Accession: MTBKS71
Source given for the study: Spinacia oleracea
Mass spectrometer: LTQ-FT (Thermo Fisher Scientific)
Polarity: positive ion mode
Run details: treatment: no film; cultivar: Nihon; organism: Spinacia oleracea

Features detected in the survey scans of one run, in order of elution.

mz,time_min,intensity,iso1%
813.686,16.80,7.9e3,57
325.149,16.83,1.0e4,-
460.735,16.83,7.9e3,-
236.184,16.86,1.5e4,-
691.092,16.86,1.4e4,-
381.036,16.86,9.4e3,-
614.292,16.86,8.8e3,-
308.001,16.86,7.3e3,-
552.880,16.89,1.1e4,-
394.916,16.89,9.1e3,-
337.151,16.89,7.0e3,-
691.113,16.95,9.8e3,-
309.998,16.95,8.6e3,-
805.521,16.98,2.4e4,81
298.097,16.98,2.3e4,-
336.817,16.98,1.6e4,-
614.309,16.98,1.4e4,-
789.819,16.98,1.2e4,-
805.188,16.98,9.3e3,-
502.619,16.98,8.8e3,-
255.090,16.98,8.6e3,-
921.449,16.98,8.4e3,-
425.295,16.98,8.2e3,-
350.117,17.01,2.0e4,21
786.166,17.01,1.2e4,-
805.354,17.01,1.1e4,191
425.288,17.01,8.8e3,-
560.106,17.04,1.4e4,-
540.948,17.07,2.3e4,-
413.142,17.07,2.0e4,-
517.229,17.07,1.7e4,-
691.082,17.07,1.7e4,-
614.299,17.07,1.5e4,-
552.869,17.07,1.4e4,-
1382.133,17.07,1.1e4,-
502.611,17.07,1.1e4,-
1105.718,17.07,1.0e4,-
921.432,17.07,1.0e4,-
460.728,17.07,9.1e3,-
802.687,17.10,1.6e4,78
789.808,17.10,1.2e4,-
541.282,17.10,9.9e3,-
803.022,17.10,9.2e3,-
249.206,17.10,7.2e3,-
614.276,17.13,1.7e4,-
691.058,17.13,1.5e4,-
394.905,17.22,9.4e3,-
266.233,17.22,7.0e3,-
394.901,17.25,9.4e3,-
223.133,17.25,7.9e3,-
502.599,17.25,7.4e3,-
255.091,17.28,1.4e4,-
460.722,17.35,9.2e3,-
308.001,17.35,8.6e3,-
339.129,17.35,7.9e3,-
691.048,17.38,1.5e4,-
1382.055,17.38,1.2e4,-
547.288,17.38,1.0e4,160
368.568,17.38,8.3e3,-
552.832,17.38,7.7e3,-
447.190,17.41,2.5e4,63
552.848,17.41,1.5e4,-
656.744,17.41,1.5e4,-
656.945,17.41,1.5e4,-
502.589,17.41,1.2e4,-
657.145,17.41,1.2e4,-
425.272,17.41,1.1e4,-
153.903,17.41,1.0e4,-
460.710,17.41,9.7e3,-
551.854,17.41,9.2e3,-
656.543,17.41,9.1e3,-
266.233,17.41,8.3e3,-
547.455,17.43,1.9e4,73
614.290,17.43,1.8e4,-
789.796,17.43,1.5e4,-
502.605,17.43,1.2e4,-
921.422,17.43,1.1e4,-
394.907,17.43,1.1e4,-
541.282,17.43,1.1e4,-
269.801,17.43,7.2e3,-
350.117,17.46,2.2e4,-
1062.470,17.49,2.0e4,82
552.865,17.49,1.4e4,-
425.284,17.49,9.2e3,-
708.649,17.51,1.3e4,130
1120.732,17.51,9.3e3,-
521.203,17.51,7.7e3,-
605.283,17.54,2.3e4,36
710.194,17.54,1.0e4,-
206.100,17.57,1.2e4,-
1305.789,17.60,1.1e4,56
633.904,17.60,1.1e4,-
593.199,17.63,2.5e4,-
791.894,17.63,2.5e4,-
614.275,17.63,2.3e4,-
691.059,17.63,2.3e4,-
552.849,17.63,1.8e4,-
791.644,17.63,1.7e4,-
789.784,17.63,1.7e4,-
502.595,17.63,1.4e4,-
